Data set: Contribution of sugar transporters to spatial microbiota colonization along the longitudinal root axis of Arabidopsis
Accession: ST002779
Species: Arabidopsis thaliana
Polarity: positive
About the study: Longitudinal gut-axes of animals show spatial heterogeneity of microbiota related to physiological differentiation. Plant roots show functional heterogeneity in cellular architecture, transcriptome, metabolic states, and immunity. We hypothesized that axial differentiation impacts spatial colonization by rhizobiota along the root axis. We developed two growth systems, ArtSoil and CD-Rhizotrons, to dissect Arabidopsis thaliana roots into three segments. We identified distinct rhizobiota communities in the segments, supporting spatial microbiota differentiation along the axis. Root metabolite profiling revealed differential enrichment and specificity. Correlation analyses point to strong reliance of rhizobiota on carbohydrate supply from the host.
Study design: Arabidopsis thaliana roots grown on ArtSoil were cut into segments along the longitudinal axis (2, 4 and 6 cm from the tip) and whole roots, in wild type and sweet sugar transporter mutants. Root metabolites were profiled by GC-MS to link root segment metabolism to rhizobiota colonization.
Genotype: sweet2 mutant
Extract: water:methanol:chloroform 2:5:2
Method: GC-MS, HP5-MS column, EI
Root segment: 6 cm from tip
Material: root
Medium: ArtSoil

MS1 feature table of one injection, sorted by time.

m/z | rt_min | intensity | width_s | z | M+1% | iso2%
156.1 | 21.67 | 1.4e3 | 1 | - | - | -
204.0 | 21.79 | 5.7e3 | 2 | - | - | -
221.1 | 21.83 | 6.9e3 | 2 | 1 | 23 | -
369.1 | 21.83 | 1.7e3 | 2 | 1 | 40 | -
295.1 | 21.83 | 2.8e3 | 2 | - | - | -
333.1 | 21.94 | 1.7e3 | 3 | - | - | -
103.0 | 21.94 | 1.2e4 | 2 | - | - | -
169.0 | 21.94 | 1.1e4 | 2 | 1 | 19 | 15
271.1 | 21.94 | 1.0e4 | 2 | 1 | 24 | 11
243.1 | 21.94 | 1.0e4 | 1 | 1 | 24 | -
117.0 | 21.94 | 5.7e3 | 4 | - | - | -
309.1 | 21.94 | 4.5e3 | 2 | 1 | 35 | -
189.0 | 21.94 | 4.0e3 | 2 | - | - | -
319.1 | 21.94 | 3.9e3 | 2 | - | - | -
231.1 | 21.94 | 3.0e3 | 1 | - | - | -
229.1 | 21.94 | 2.9e3 | 2 | - | - | -
130.0 | 21.94 | 2.6e3 | 2 | - | - | -
235.1 | 21.94 | 2.4e3 | 2 | - | - | -
332.0 | 21.94 | 2.4e3 | 7 | - | - | -
143.0 | 21.94 | 2.3e3 | 2 | - | - | -
104.0 | 21.94 | 2.2e3 | 2 | - | - | -
294.1 | 21.94 | 2.2e3 | 1 | - | - | -
252.0 | 21.94 | 1.7e3 | 2 | - | - | -
241.0 | 21.94 | 1.6e3 | 2 | - | - | -
161.9 | 21.94 | 1.3e3 | 4 | - | - | -
245.1 | 21.95 | 3.6e3 | 2 | 1 | 21 | 25
157.0 | 21.95 | 3.2e3 | 2 | - | - | -
232.1 | 21.95 | 3.0e3 | 2 | - | - | -
293.1 | 21.95 | 2.7e3 | 2 | - | - | -
155.0 | 21.95 | 2.4e3 | 2 | - | - | -
203.0 | 21.95 | 2.4e3 | 2 | - | - | -
101.0 | 21.95 | 2.1e3 | 4 | - | - | -
257.0 | 21.95 | 1.7e3 | 2 | - | - | -
236.0 | 21.95 | 1.6e3 | 2 | - | - | -
190.0 | 21.95 | 1.6e3 | 2 | - | - | -
237.0 | 21.95 | 1.5e3 | 2 | - | - | -
320.1 | 21.95 | 1.4e3 | 2 | - | - | -
220.0 | 21.95 | 1.4e3 | 2 | - | - | -
233.1 | 21.95 | 1.3e3 | 2 | - | - | -
450.2 | 21.95 | 6.5e3 | 2 | 1 | 47 | 24
88.0 | 21.95 | 1.4e3 | 4 | - | - | -
116.0 | 21.98 | 2.1e3 | 5 | - | - | -
190.1 | 21.98 | 1.5e3 | 2 | - | - | -
318.1 | 21.99 | 4.0e3 | 2 | - | - | -
230.1 | 21.99 | 3.7e3 | 2 | - | - | -
320.1 | 21.99 | 1.3e3 | 2 | - | - | -
305.1 | 21.99 | 3.1e3 | 2 | - | - | -
319.1 | 21.99 | 3.0e3 | 2 | - | - | -
433.2 | 21.99 | 2.7e3 | 2 | 1 | 45 | -
293.1 | 21.99 | 2.3e3 | 2 | 1 | 26 | -
306.1 | 21.99 | 1.6e3 | 2 | - | - | -
165.0 | 22.02 | 2.8e3 | 57 | - | - | -
156.0 | 22.04 | 2.2e3 | 9 | - | - | -
150.0 | 22.14 | 1.8e3 | 6 | - | - | -
266.0 | 22.14 | 3.2e3 | 2 | - | - | -
361.1 | 22.14 | 3.1e3 | 2 | 1 | 38 | 18
183.1 | 22.14 | 1.5e3 | 5 | - | - | -
265.0 | 22.15 | 8.8e3 | 2 | - | - | -
370.1 | 22.15 | 7.9e3 | 2 | - | - | -
325.0 | 22.15 | 6.5e3 | 2 | - | - | -
145.0 | 22.15 | 5.0e3 | 2 | - | - | -
219.1 | 22.15 | 3.4e3 | 2 | - | - | -
459.0 | 22.15 | 2.3e3 | 2 | - | - | -
285.0 | 22.15 | 2.1e3 | 2 | 1 | 21 | 18
271.0 | 22.15 | 1.7e3 | 2 | - | - | -
243.1 | 22.15 | 1.4e3 | 2 | - | - | -
384.9 | 22.15 | 1.3e3 | 2 | - | - | -
415.1 | 22.15 | 1.1e4 | 2 | 1 | 43 | -
401.0 | 22.15 | 9.6e3 | 2 | - | - | -
205.0 | 22.15 | 7.1e3 | 2 | - | - | -
279.0 | 22.15 | 7.0e3 | 2 | - | - | -
339.0 | 22.15 | 5.2e3 | 2 | - | - | -
371.1 | 22.15 | 4.9e3 | 2 | 1 | 28 | 17
402.0 | 22.15 | 4.5e3 | 2 | - | - | -
206.1 | 22.15 | 4.1e3 | 1 | - | - | -
417.0 | 22.15 | 3.7e3 | 2 | 1 | 35 | 17
280.1 | 22.15 | 3.6e3 | 2 | - | - | -
475.0 | 22.15 | 3.5e3 | 2 | - | - | -
359.0 | 22.15 | 3.0e3 | 2 | 1 | 25 | -
87.0 | 22.15 | 2.6e3 | 13 | - | - | -
353.1 | 22.15 | 2.6e3 | 2 | - | - | -
326.0 | 22.15 | 2.5e3 | 2 | - | - | -
413.1 | 22.15 | 2.4e3 | 2 | - | - | -
235.0 | 22.15 | 2.1e3 | 2 | - | - | -
535.0 | 22.15 | 1.7e3 | 2 | - | - | -
322.9 | 22.15 | 1.6e3 | 2 | - | - | -
225.0 | 22.15 | 1.6e3 | 2 | - | - | -
414.0 | 22.15 | 1.3e3 | 2 | - | - | -
505.2 | 22.15 | 1.0e4 | 2 | 1 | 36 | 16
399.0 | 22.15 | 4.6e3 | 2 | - | - | -
403.0 | 22.15 | 3.6e3 | 2 | 1 | 40 | -
489.1 | 22.15 | 3.2e3 | 2 | - | - | -
461.0 | 22.15 | 3.1e3 | 2 | 1 | 37 | -
577.2 | 22.15 | 2.4e3 | 2 | 1 | 61 | -
400.0 | 22.15 | 2.0e3 | 2 | - | - | -
340.0 | 22.15 | 2.0e3 | 2 | - | - | -
476.0 | 22.15 | 1.9e3 | 2 | - | - | -
490.1 | 22.15 | 1.8e3 | 2 | - | - | -
203.0 | 22.15 | 1.7e3 | 3 | - | - | -
473.0 | 22.15 | 1.5e3 | 2 | - | - | -
487.1 | 22.15 | 1.4e3 | 2 | - | - | -
72.0 | 22.16 | 1.4e3 | 4 | - | - | -
330.0 | 22.16 | 1.3e3 | 5 | - | - | -
158.0 | 22.17 | 1.5e3 | 21 | - | - | -
154.0 | 22.17 | 1.9e3 | 28 | - | - | -
156.0 | 22.18 | 2.5e3 | 57 | - | - | -
315.0 | 22.18 | 3.0e3 | 2 | - | - | -
156.9 | 22.18 | 1.5e3 | 18 | - | - | -
169.1 | 22.19 | 2.9e3 | 2 | - | - | -
230.0 | 22.19 | 1.5e3 | 2 | - | - | -
257.0 | 22.22 | 1.5e3 | 3 | - | - | -
146.0 | 22.43 | 1.3e3 | 4 | - | - | -
285.2 | 22.47 | 1.8e3 | 2 | 1 | 28 | -
295.1 | 22.55 | 3.1e3 | 2 | 1 | 31 | -
221.1 | 22.56 | 6.9e3 | 3 | 1 | 22 | -
369.1 | 22.56 | 1.8e3 | 2 | 1 | 31 | -
165.9 | 22.64 | 1.5e3 | 20 | - | - | -
219.0 | 22.66 | 1.9e3 | 6 | - | - | -
236.0 | 22.66 | 1.3e3 | 4 | - | - | -
190.0 | 22.67 | 1.4e3 | 4 | - | - | -
134.0 | 22.68 | 5.4e3 | 2 | - | - | -
181.0 | 22.72 | 1.3e3 | 33 | - | - | -
169.0 | 22.74 | 2.3e3 | 2 | - | - | -
142.9 | 22.74 | 1.5e3 | 3 | - | - | -
361.2 | 22.74 | 5.1e3 | 2 | - | - | -
129.0 | 22.74 | 3.5e3 | 4 | - | - | -
362.1 | 22.74 | 2.1e3 | 2 | - | - | -
264.1 | 22.75 | 2.8e3 | 2 | - | - | -
271.0 | 22.75 | 2.1e3 | 2 | 1 | 27 | -
243.1 | 22.75 | 2.0e3 | 2 | - | - | -
218.0 | 22.75 | 4.5e3 | 2 | - | - | -
165.9 | 22.77 | 1.3e3 | 8 | - | - | -
344.0 | 22.87 | 1.7e3 | 4 | - | - | -
461.0 | 22.87 | 2.1e3 | 2 | 1 | 41 | -
265.0 | 22.87 | 7.2e3 | 3 | - | - | -
297.1 | 22.87 | 5.4e3 | 2 | 1 | 27 | -
325.0 | 22.87 | 5.0e3 | 2 | - | - | -
205.0 | 22.87 | 4.9e3 | 3 | - | - | -
328.0 | 22.87 | 3.8e3 | 3 | - | - | -
371.1 | 22.87 | 3.7e3 | 2 | 1 | 33 | 20
145.0 | 22.87 | 3.5e3 | 2 | - | - | -
339.0 | 22.87 | 3.4e3 | 2 | - | - | -
403.0 | 22.87 | 3.0e3 | 3 | 1 | 34 | -
280.1 | 22.87 | 2.5e3 | 2 | - | - | -
219.1 | 22.87 | 2.0e3 | 3 | - | - | -
326.0 | 22.87 | 1.8e3 | 2 | - | - | -
413.0 | 22.87 | 1.8e3 | 2 | - | - | -
270.0 | 22.87 | 1.5e3 | 28 | - | - | -
369.1 | 22.88 | 1.2e4 | 2 | 1 | 41 | -
296.1 | 22.88 | 9.3e3 | 2 | - | - | -
415.1 | 22.88 | 7.0e3 | 2 | - | - | -
401.0 | 22.88 | 6.9e3 | 2 | 1 | 39 | -
505.2 | 22.88 | 6.4e3 | 2 | 1 | 34 | 17
268.0 | 22.88 | 4.2e3 | 3 | - | - | -
416.0 | 22.88 | 3.4e3 | 2 | - | - | -
206.1 | 22.88 | 3.2e3 | 1 | - | - | -
399.0 | 22.88 | 3.2e3 | 2 | 1 | 42 | -
266.0 | 22.88 | 2.4e3 | 4 | - | - | -
353.0 | 22.88 | 2.2e3 | 2 | - | - | -
475.0 | 22.88 | 2.1e3 | 2 | 1 | 42 | -
279.0 | 22.88 | 4.6e3 | 2 | - | - | -
417.0 | 22.88 | 2.8e3 | 2 | - | - | -
489.1 | 22.88 | 2.1e3 | 2 | 1 | 47 | -
340.0 | 22.88 | 1.4e3 | 2 | - | - | -
577.2 | 22.88 | 1.5e3 | 2 | - | - | -
487.1 | 23.03 | 1.3e3 | 5 | - | - | -
177.9 | 23.04 | 1.9e3 | 94 | - | - | -
297.1 | 23.05 | 1.2e4 | 2 | 1 | 30 | 15
482.4 | 23.13 | 1.4e3 | 2 | 1 | 45 | -
297.1 | 23.20 | 4.4e3 | 2 | - | - | -
298.1 | 23.20 | 1.5e3 | 2 | - | - | -
232.0 | 23.21 | 2.6e3 | 2 | - | - | -
120.0 | 23.31 | 1.9e3 | 3 | - | - | -
203.0 | 23.31 | 1.6e3 | 4 | - | - | -
129.0 | 23.32 | 1.1e4 | 2 | - | - | -
107.0 | 23.32 | 3.3e3 | 3 | - | - | -
159.1 | 23.32 | 3.0e3 | 3 | - | - | -
143.0 | 23.32 | 2.4e3 | 3 | - | - | -
160.0 | 23.32 | 1.7e3 | 3 | - | - | -
261.2 | 23.32 | 1.6e3 | 3 | - | - | -
162.0 | 23.32 | 1.4e3 | 3 | - | - | -
382.4 | 23.32 | 7.0e3 | 2 | 1 | 31 | 13
96.9 | 23.32 | 5.1e3 | 7 | - | - | -
95.1 | 23.32 | 4.6e3 | 3 | - | - | -
472.4 | 23.32 | 2.7e3 | 2 | 1 | 42 | 17
93.0 | 23.32 | 2.6e3 | 3 | - | - | -
130.0 | 23.32 | 2.5e3 | 3 | - | - | -
146.0 | 23.32 | 1.7e3 | 3 | - | - | -
343.3 | 23.32 | 8.0e3 | 2 | 1 | 29 | -
121.1 | 23.32 | 4.1e3 | 2 | - | - | -
145.1 | 23.32 | 3.6e3 | 2 | - | - | -
161.0 | 23.32 | 3.6e3 | 4 | - | - | -
367.3 | 23.32 | 3.0e3 | 2 | 1 | 37 | -
175.0 | 23.32 | 2.1e3 | 3 | - | - | -
157.0 | 23.32 | 1.9e3 | 5 | - | - | -
173.0 | 23.32 | 1.7e3 | 3 | - | - | -
108.0 | 23.32 | 1.4e3 | 3 | - | - | -
213.1 | 23.33 | 1.6e3 | 3 | - | - | -
258.1 | 23.33 | 1.4e3 | 2 | - | - | -
257.1 | 23.34 | 2.0e3 | 3 | - | - | -
